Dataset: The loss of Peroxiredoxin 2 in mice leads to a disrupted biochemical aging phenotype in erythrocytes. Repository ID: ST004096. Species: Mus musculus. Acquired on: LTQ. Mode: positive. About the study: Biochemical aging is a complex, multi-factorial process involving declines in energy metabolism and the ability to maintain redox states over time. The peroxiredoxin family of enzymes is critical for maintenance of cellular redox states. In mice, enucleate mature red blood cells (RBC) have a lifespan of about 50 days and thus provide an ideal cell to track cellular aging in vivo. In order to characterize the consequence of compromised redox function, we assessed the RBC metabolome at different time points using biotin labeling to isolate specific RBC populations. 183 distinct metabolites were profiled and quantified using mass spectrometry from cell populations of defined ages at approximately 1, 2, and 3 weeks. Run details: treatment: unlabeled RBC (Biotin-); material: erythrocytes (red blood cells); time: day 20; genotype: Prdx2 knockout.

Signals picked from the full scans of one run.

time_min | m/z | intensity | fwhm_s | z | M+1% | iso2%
2.92 | 237.1 | 8.5e3 | 9 | - | - | -
2.93 | 347.2 | 3.1e4 | 2 | - | - | -
2.93 | 224.0 | 2.5e4 | 19 | - | - | -
2.93 | 415.3 | 1.1e4 | 3 | - | - | -
2.93 | 381.7 | 8.8e3 | 3 | - | - | -
2.94 | 144.2 | 1.2e4 | 48 | - | - | -
2.94 | 610.0 | 8.5e3 | 2 | - | - | -
2.94 | 416.1 | 7.0e3 | 3 | - | - | -
2.94 | 494.0 | 1.2e4 | 2 | - | - | -
2.94 | 585.7 | 9.4e3 | 2 | - | - | -
2.94 | 462.2 | 7.0e3 | 3 | - | - | -
2.95 | 487.9 | 5.5e4 | 2 | - | - | -
2.95 | 303.8 | 3.5e4 | 3 | 1 | 27 | -
2.95 | 268.0 | 3.4e4 | 2 | - | - | -
2.95 | 266.1 | 3.1e4 | 2 | - | - | -
2.95 | 639.6 | 3.0e4 | 1 | 1 | 21 | 13
2.95 | 637.5 | 2.8e4 | 2 | 1 | 65 | -
2.95 | 376.8 | 2.1e4 | 3 | - | - | -
2.95 | 379.6 | 1.8e4 | 2 | - | - | -
2.95 | 305.8 | 1.7e4 | 2 | - | - | -
2.95 | 491.8 | 1.4e4 | 1 | - | - | -
2.95 | 589.9 | 1.4e4 | 2 | 1 | 57 | -
2.95 | 374.9 | 1.4e4 | 2 | - | - | -
2.95 | 587.9 | 1.3e4 | 3 | 1 | 16 | -
2.95 | 413.1 | 1.3e4 | 4 | - | - | -
2.95 | 377.9 | 1.2e4 | 2 | - | - | -
2.95 | 429.7 | 1.1e4 | 2 | - | - | -
2.95 | 385.4 | 1.0e4 | 3 | 1 | 42 | -
2.95 | 276.7 | 7.4e3 | 2 | - | - | -
2.95 | 507.9 | 7.0e3 | 2 | - | - | -
2.95 | 319.3 | 7.0e3 | 3 | - | - | -
2.95 | 557.9 | 6.9e3 | 3 | - | - | -
2.96 | 275.1 | 1.2e4 | 2 | - | - | -
2.96 | 345.9 | 1.2e4 | 2 | - | - | -
2.96 | 425.4 | 9.4e3 | 3 | - | - | -
2.96 | 275.9 | 9.3e3 | 4 | - | - | -
2.96 | 372.4 | 8.6e3 | 2 | - | - | -
2.96 | 352.0 | 8.4e3 | 3 | - | - | -
2.96 | 431.0 | 7.5e3 | 2 | - | - | -
2.96 | 570.1 | 7.5e3 | 2 | - | - | -
